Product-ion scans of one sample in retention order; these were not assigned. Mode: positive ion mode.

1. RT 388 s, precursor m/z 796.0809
184.0729/1000|579.5337/172|580.5422/56|601.5213/29|
602.5294/28|623.5046/54|624.5055/46|747.4884/105|
748.4990/55|778.5704/44|784.5882/628|785.5910/541|
794.0583/46|796.0703/155

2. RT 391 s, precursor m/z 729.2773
184.0729/1000

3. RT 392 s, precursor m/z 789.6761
146.9825/48|184.0719/383|186.0770/99|604.5475/49|
605.4995/57|606.4765/92|606.4965/210|729.4953/65|
730.4858/1000|731.6076/914|772.5810/69|784.5611/46|
784.5890/60|789.6723/227

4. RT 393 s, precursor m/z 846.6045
184.0722/130|705.4719/34|705.5267/51|759.5948/35|
764.5375/44|764.5674/30|786.4559/18|786.5113/18|
787.4612/18|787.4890/18|787.6000/18|788.6223/18|
843.8990/25|846.6081/1000

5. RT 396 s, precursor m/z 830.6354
184.0734/148|625.5208/12|647.5048/108|742.5673/11|
743.5771/26|743.6069/12|771.4908/130|772.5870/1000

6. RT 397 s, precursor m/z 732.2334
86.0971/10|125.0005/26|166.0628/11|184.0734/1000|
185.0752/94|713.5854/13|714.5995/16|714.6243/17

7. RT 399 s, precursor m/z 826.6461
184.0734/135|185.0775/15|766.5739/11|766.6337/15|
768.5909/1000|826.6343/671

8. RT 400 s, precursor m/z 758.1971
86.0970/12|124.9998/29|184.0732/1000|185.0760/47|
739.6118/13|740.6125/11|756.1980/10

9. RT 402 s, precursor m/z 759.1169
86.0992/15|124.9984/29|184.0731/1000|185.0758/99|
186.0791/10|740.6124/18

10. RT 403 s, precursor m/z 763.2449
86.0973/17|124.9995/33|184.0732/1000|185.0760/331|
186.0779/180|187.0807/15|760.1558/20|761.5958/15

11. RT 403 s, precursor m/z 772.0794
124.9999/30|184.0724/1000|185.0759/105|578.5211/16|
599.4954/29|723.4902/40|724.5092/58|760.5837/392|
761.5917/349|772.0750/106

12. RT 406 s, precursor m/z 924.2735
223.0639/31|266.9963/20|281.0506/57|341.0185/61|
355.0721/227|371.1017/221|415.0365/18|429.0892/173|
445.1222/141|503.1058/34|519.1302/19|889.2293/79|
889.2709/30|924.2731/1000

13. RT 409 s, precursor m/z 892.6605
184.0728/71|526.3635/49|718.5957/58|794.6525/137|
809.6230/61|810.5711/15|810.5921/51|810.6144/51|
832.5180/62|834.6015/1000|857.7276/142|874.6594/32|
874.6803/27|892.6531/290

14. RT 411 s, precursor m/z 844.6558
184.0726/117|786.6024/1000|844.6442/342

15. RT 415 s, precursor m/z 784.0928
124.9989/33|184.0733/1000|185.0745/59|765.6241/14|
781.0955/26|781.5715/15|782.0879/17

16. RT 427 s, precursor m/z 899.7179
184.0730/93|317.2810/19|759.6395/12|812.6172/1000|
813.6405/10|814.6424/20|817.5936/64|841.6531/35|
882.5798/19

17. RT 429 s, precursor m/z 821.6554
184.0731/491|185.0760/67|762.6016/94|763.6060/1000

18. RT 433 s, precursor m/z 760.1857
86.0972/13|124.9997/32|184.0734/1000|185.0764/47|
741.6293/23|742.6306/15

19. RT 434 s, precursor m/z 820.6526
184.0739/507|679.5671/18|761.5417/21|762.6047/1000|
807.6424/16|818.0007/17

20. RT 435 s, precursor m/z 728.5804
294.3174/39|307.2992/50|337.2760/1000|339.2912/326|
390.2798/158|392.2938/606|460.2853/72|462.3008/16|
466.3317/22|569.5231/18|579.5396/27|587.5395/515|
710.5562/23

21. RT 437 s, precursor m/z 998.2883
267.0033/17|281.0523/53|297.0816/19|341.0218/50|
355.0684/152|371.1039/184|429.0929/155|445.1184/121|
503.0997/47|503.1235/24|519.1381/21|963.2440/47|
963.2697/90|998.2914/1000

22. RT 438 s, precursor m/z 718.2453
184.0724/1000|340.2985/115|378.2785/122|577.5789/334|
579.5588/469

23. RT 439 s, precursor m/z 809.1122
184.0742/292|624.5564/110|624.5812/74|625.5728/627|
626.5838/65|627.5291/50|725.5124/48|748.5632/295|
749.5685/1000|750.5615/73|751.5328/66|774.5761/54|
784.5730/161|809.1163/400

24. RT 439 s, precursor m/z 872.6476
184.0730/110|219.1719/8|220.1772/6|385.2386/7|
421.2582/7|439.2658/17|785.6463/9|785.6828/6|
789.6233/26|813.6204/8|814.6335/223|855.6053/16|
869.8394/5|872.6552/1000

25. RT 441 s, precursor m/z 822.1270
124.9988/29|184.0741/1000|650.5710/47|751.5220/52|
762.6058/66|763.6045/401|764.6143/57|774.5600/41|
774.6220/41|809.6727/36|810.5989/385|811.6445/40|
819.9916/29|820.0519/55

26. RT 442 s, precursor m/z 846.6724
184.0735/128|788.6184/1000

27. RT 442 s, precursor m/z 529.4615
203.1121/15|219.1739/36|219.1858/32|219.1961/8|
235.1662/156|259.1667/31|259.1807/26|417.3434/55|
487.4517/108|529.4639/1000

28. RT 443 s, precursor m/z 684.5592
287.2255/62|337.2646/67|337.2850/152|363.2838/168|
387.3058/107|439.3398/76|575.4850/65|649.5211/338|
649.5472/60|667.4860/47|667.5254/299|667.5630/39|
667.5845/47|684.5654/1000

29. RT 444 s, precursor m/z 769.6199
164.0104/70|184.0768/206|262.2463/62|606.5532/100|
610.5966/316|628.5027/18|628.5367/313|628.6046/1000|
708.5676/20|710.5016/49|726.5162/119|751.5946/136|
751.6323/91|752.6116/20

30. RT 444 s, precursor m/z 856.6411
124.9983/6|184.0724/146|185.0754/6|385.2854/17|
796.6295/27|796.6669/12|797.5211/12|797.6000/5|
798.5638/5|798.6332/490|856.6464/1000

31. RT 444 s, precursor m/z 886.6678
162.9515/136|184.0717/212|329.2448/170|431.3824/385|
439.2702/1000|506.3587/150|703.5516/177|703.5734/248|
799.6672/586|814.6188/172|826.5622/230|827.5486/925|
828.6155/269|828.6501/538

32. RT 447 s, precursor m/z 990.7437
184.0720/66|648.6343/103|666.6370/83|666.6594/68|
767.3235/45|815.6575/75|816.6223/97|816.6522/171|
972.7449/75|973.4737/196|973.5027/327|973.6081/22|
973.7336/29|990.7349/1000

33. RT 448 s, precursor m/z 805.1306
184.0725/1000|185.0720/167|387.2978/34|414.2794/36|
444.3239/37|492.3688/39|746.5881/191|746.6167/382|
747.6207/191|773.6447/438|773.6918/146|795.6777/271|
796.6342/49|799.7007/49

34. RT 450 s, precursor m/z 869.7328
184.0732/120|301.1470/11|589.4766/11|590.4771/18|
591.4714/13|786.5772/11|810.5651/19|810.5959/26|
811.6541/1000|813.6145/33|813.6535/18|869.7446/57

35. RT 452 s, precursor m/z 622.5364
184.0674/13|263.2396/14|325.2713/95|327.2851/117|
335.2554/17|337.2699/85|339.2898/47|563.5054/17|
566.2327/16|566.2663/37|587.5031/1000|605.5081/194|
605.5941/13|622.5344/302

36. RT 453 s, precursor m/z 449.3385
59.0622/454|262.2621/37|410.3152/99|419.3114/332|
419.8197/15|449.3371/1000

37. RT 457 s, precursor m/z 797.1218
86.0925/63|184.0716/1000|250.2610/48|613.5482/75|
613.5762/243|616.5954/337|664.4800/117|737.5450/594|
737.5845/635|738.5647/123|778.6428/253|778.6694/42

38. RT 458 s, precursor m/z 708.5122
184.0740/7|439.1892/16|495.2383/18|495.2749/116|
549.4805/10|549.5186/13|551.3326/151|551.3730/8|
567.5612/16|607.3911/200|663.4431/222|663.4679/213|
667.2458/27|708.5117/1000

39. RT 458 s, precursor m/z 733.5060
71.0627/125|184.0727/20|185.0779/15|369.3324/14|
733.5114/1000

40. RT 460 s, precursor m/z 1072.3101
267.0077/13|281.0533/38|297.0835/12|341.0220/41|
355.0715/143|371.1017/121|429.0883/103|445.1189/80|
503.0937/13|503.1131/28|519.1364/13|1037.2704/78|
1037.3054/36|1072.3151/1000

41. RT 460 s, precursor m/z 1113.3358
59.0617/26|1113.3409/1000

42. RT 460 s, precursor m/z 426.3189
118.9280/400|162.9441/547|162.9571/937|222.0146/365|
264.2677/895|264.2748/199|417.3121/1000

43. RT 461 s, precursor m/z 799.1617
184.0729/1000|391.2898/23|407.3219/18|626.5703/29|
657.6144/119|686.4437/15|739.5369/55|750.5536/87|
750.5949/16|751.5880/13|787.6667/413|788.6629/435|
788.7103/85|799.1657/130

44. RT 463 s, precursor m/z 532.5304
89.0610/141|89.0665/18|151.0966/296|333.2987/156|
532.5352/1000

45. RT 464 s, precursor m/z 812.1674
184.0720/1000|185.0791/76|626.5784/132|627.5957/206|
628.5897/364|751.5755/265|752.5895/880|776.5958/144|
787.6743/346|788.6562/72|788.6862/250|809.6525/732|
810.6523/448|812.1663/543

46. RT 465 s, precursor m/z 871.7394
184.0729/134|811.6642/15|812.5727/26|813.6862/1000|
871.7361/144

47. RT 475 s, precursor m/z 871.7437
184.0731/132|795.6688/11|811.6780/19|812.5673/13|
813.6865/1000|835.6804/10|871.7354/195

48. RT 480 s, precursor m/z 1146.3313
221.0838/11|266.9982/15|281.0501/40|341.0176/42|
355.0706/149|371.1014/139|429.0891/128|445.1194/112|
503.1072/51|519.1395/22|577.1300/12|1095.2683/11|
1111.2947/136|1146.3317/1000

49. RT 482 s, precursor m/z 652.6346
59.0614/102|263.2381/126|353.2722/102|355.2857/751|
379.2859/586|407.3225/223|435.3436/203|519.4485/127|
547.4860/281|575.5253/279|617.5385/100|617.5668/165|
634.6215/185|652.6332/1000

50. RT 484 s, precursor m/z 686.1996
207.0295/21|279.1523/19|279.1631/37|341.0197/48|
342.0215/36|343.0231/59|355.0719/29|357.0675/28|
357.0833/22|391.2869/162|429.0862/82|430.1020/29|
431.0882/148|686.2047/1000

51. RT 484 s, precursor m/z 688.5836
149.0260/52|287.2437/73|313.2749/118|339.2933/143|
341.2997/117|370.3678/55|387.2857/75|392.2901/71|
393.2957/57|431.0729/89|653.4858/49|653.5582/627|
671.5613/504|688.5869/1000

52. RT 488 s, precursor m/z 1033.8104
413.2683/289|642.5848/26|643.5258/1000|1033.8052/560

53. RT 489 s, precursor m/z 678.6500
59.0621/77|369.3464/71|379.2852/131|381.2995/194|
383.3155/103|407.3105/49|433.3448/65|517.4323/46|
545.4520/129|580.5463/241|601.5313/101|643.5639/61|
661.4594/165|678.6499/1000

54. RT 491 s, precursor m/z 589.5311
59.0598/362|59.0666/528|221.1193/408|589.5316/1000

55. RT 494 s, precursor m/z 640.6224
264.2813/43|282.2862/53|300.2877/53|339.2946/28|
340.2896/59|340.3545/23|341.2961/40|603.5345/25|
604.5509/50|604.5884/66|605.5444/537|622.6107/376|
622.6549/22|640.6230/1000

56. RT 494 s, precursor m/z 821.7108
186.0735/10|608.6263/9|614.6221/15|632.6509/10|
638.6229/33|638.6530/39|761.4153/20|762.6357/203|
763.6392/10|804.6668/12|815.6868/27|815.7370/32|
819.0870/9|821.7074/1000

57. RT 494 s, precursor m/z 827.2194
184.0733/341|185.0734/24|614.6413/46|632.6473/27|
654.6127/122|655.6084/66|655.6411/34|778.6128/324|
779.5905/98|779.6126/62|779.6345/60|815.6965/910|
816.7064/1000|817.7157/38

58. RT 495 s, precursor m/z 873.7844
184.0729/136|815.7021/1000

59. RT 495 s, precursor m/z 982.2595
223.0708/16|267.0016/16|281.0532/33|297.0797/13|
341.0197/37|355.0708/148|371.1032/146|429.0857/51|
429.1062/22|445.1217/109|503.1004/14|519.1429/23|
521.1187/15|982.2636/1000

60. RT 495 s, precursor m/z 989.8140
184.0719/104|282.2863/15|797.7013/18|815.6985/787|
816.6959/10|838.6854/10|931.7032/23|989.8098/1000

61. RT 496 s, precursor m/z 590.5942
133.0860/19|236.2364/285|250.2545/84|254.2483/50|
264.2659/18|268.2592/25|273.2233/17|291.2349/28|
354.3645/34|447.2615/31|572.5766/60|572.5956/31|
573.4048/144|590.5888/1000

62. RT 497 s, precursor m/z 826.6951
184.0732/700|529.3819/49|575.4984/43|632.6331/42|
642.6082/42|643.6050/43|654.6152/70|685.6223/54|
767.5983/99|778.6078/222|809.6422/78|815.6961/1000|
816.7112/57|824.0228/42

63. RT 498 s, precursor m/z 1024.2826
59.0615/17|413.2625/7|634.5157/17|837.6775/97|
837.7084/19|838.6757/99|878.6961/20|900.6890/40|
901.6614/10|994.1184/21|1024.2928/1000

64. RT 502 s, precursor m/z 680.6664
383.1403/12|439.2056/43|495.2646/208|512.2529/13|
551.3317/222|607.3928/368|663.4573/1000|680.6730/53

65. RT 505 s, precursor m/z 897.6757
301.1409/109|619.5296/275|656.6188/8|778.5988/20|
778.6321/16|780.6167/35|812.5976/7|837.6854/212|
837.7469/13|839.6539/8|839.6871/40|839.7122/21|
845.6913/9|897.6885/1000

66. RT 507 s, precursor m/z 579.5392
301.1411/1000|579.5314/593

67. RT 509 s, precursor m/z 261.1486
98.9742/1000|98.9930/267|140.0012/555|158.9911/507|
159.0347/845

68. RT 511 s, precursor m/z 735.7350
59.0618/50|88.1133/176|184.0742/56|264.2801/25|
282.2850/6|369.3573/7|610.2764/19|630.6114/169|
648.6121/59|648.6427/49|718.5530/20|735.7382/1000

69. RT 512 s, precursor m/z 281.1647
93.0339/11|94.0411/14|121.0306/39|122.0328/30|
123.0343/24|149.0238/497|150.0270/739|151.0277/1000|
197.1044/12|198.1521/19|205.0848/37|206.0880/32|
207.0911/130|281.1647/260

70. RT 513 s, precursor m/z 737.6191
59.0624/390|88.1145/427|369.3422/131|369.3584/131|
579.5179/421|579.5457/600|612.7422/225|630.6267/114|
631.6145/769|632.6451/285|649.6190/173|650.6313/174|
655.6461/116|702.5870/1000

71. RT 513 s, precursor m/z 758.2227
147.0643/13|184.0733/27|207.0337/11|221.0859/24|
281.0513/107|295.1017/13|341.0162/52|355.0732/40|
415.0394/23|429.0945/56|475.0159/10|503.1156/85|
755.8082/12|758.2236/1000

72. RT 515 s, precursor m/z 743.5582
169.0475/20|369.3457/30|375.2042/30|537.3859/21|
551.3901/14|559.4333/66|577.4203/115|577.4467/11|
591.4307/7|591.4493/30|658.6005/8|658.6349/16|
708.5214/25|743.5641/1000

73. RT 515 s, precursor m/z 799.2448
59.0587/41|149.0229/21|184.0724/191|391.2724/104|
391.2902/139|521.4486/80|799.2458/1000

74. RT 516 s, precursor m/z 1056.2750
223.0669/9|266.9987/15|281.0535/35|297.0861/12|
341.0197/42|355.0696/133|371.0999/153|429.0918/73|
445.1169/105|503.1053/18|519.1349/8|519.1529/11|
1052.8674/6|1056.2808/1000

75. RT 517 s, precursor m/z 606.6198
266.2844/174|279.1175/12|280.1277/20|284.2848/22|
340.3558/118|438.2317/15|550.3533/12|588.6026/291|
606.6230/1000

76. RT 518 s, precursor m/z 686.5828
121.0249/13|149.0235/405|167.0354/117|205.0811/25|
261.1482/113|279.1620/226|385.3414/34|391.2834/1000|
645.5712/59|668.6414/15

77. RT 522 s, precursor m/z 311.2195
131.0851/32|141.0643/11|177.1316/25|208.9401/27|
210.1538/27|275.2104/109|276.1902/24|293.2125/1000|
294.2040/49

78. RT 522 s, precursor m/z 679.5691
147.1145/28|203.1814/39|215.1781/44|287.2693/65|
293.2126/281|311.2281/182|369.3525/1000|511.2356/48|
567.3167/51|579.4874/31|644.5374/32|661.5398/49|
661.5691/33|679.5602/481

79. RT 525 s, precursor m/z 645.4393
147.1147/641|161.1267/149|189.1657/108|262.2483/412|
263.2484/127|264.2707/127|277.2222/130|345.1567/146|
369.3519/1000|369.3659/565|369.3836/226|383.2008/153|
439.2808/164

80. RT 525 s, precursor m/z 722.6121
59.0609/40|161.1320/31|301.2154/30|337.2345/38|
369.3513/1000|370.3590/32|607.5661/40|663.4501/39|
687.5666/107|705.4868/71|705.5132/79|705.5491/29|
705.5815/70|722.6057/397

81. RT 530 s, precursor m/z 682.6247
381.2997/78|383.3148/867|409.3302/1000|411.3484/98|
437.3653/150|465.3940/108|493.4297/46|521.4570/60|
549.4883/191|553.3336/41|577.5192/821|609.3972/68|
664.6578/59|665.4617/337

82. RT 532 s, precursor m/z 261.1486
98.9788/1000|99.9770/649|140.0002/641|158.9984/410|
159.9944/411|160.0324/137

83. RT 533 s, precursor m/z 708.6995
59.0626/104|409.3286/71|411.3471/147|435.3481/86|
437.3607/19|463.3785/44|491.4084/36|519.4405/27|
521.4623/17|547.4739/41|575.5034/103|603.5330/28|
632.6353/35|708.6977/1000

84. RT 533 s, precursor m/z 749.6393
59.0620/86|59.0689/31|100.1128/23|264.2680/256|
432.3459/24|432.3593/107|433.3531/319|492.3790/89|
614.6022/85|614.6293/92|632.6314/1000|650.6422/431|
689.5158/30

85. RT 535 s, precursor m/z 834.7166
184.0708/78|355.0728/86|356.0649/85|521.4647/171|
535.4376/154|537.4518/206|549.4929/62|561.4551/141|
563.4869/62|589.4756/175|617.5010/54|775.5880/86|
817.7045/64|834.7169/1000

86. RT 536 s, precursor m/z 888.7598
261.2186/19|571.4680/48|573.4862/80|575.5014/81|
577.5106/20|590.4858/17|597.4868/101|599.5079/51|
631.5057/18|835.7137/49|853.7297/1000|870.7603/36|
871.7226/35|888.7543/703

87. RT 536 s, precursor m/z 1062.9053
282.2772/22|413.2448/14|413.2724/113|670.4919/18|
672.6307/1000|673.6534/18|780.5596/19|1045.8252/25|
1045.8459/11|1062.9019/406

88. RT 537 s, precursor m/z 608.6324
268.3006/191|286.3157/38|340.3593/83|439.2109/19|
496.2695/12|552.3293/13|573.5620/17|590.6239/253|
591.3585/13|591.5558/22|608.6359/1000

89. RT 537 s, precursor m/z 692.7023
59.0618/78|59.0693/15|301.1417/460|302.1454/224|
368.3849/15|413.2673/772|414.2704/1000|577.5153/50|
657.5784/40|657.5921/10|674.6943/14|675.5892/14|
692.6992/731

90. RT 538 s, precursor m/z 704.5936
147.1151/22|161.1345/17|175.1494/16|179.1767/18|
184.0714/27|189.1603/16|229.1987/23|233.2260/18|
273.2602/26|287.2734/28|301.2152/58|367.3402/54|
369.3507/1000|669.5695/207

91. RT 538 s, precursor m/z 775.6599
59.0627/36|59.0728/5|88.1137/34|184.0725/22|
184.0850/6|221.0820/14|445.1980/17|569.4454/11|
715.4218/6|715.4583/128|716.4565/12|757.5699/38|
757.5952/13|775.6628/1000

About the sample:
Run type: pooled QC
Data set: Metabolomics Workbench ST000676 - GNPS - Effect of high fat diet and streptozotocin treatment on neuropathy
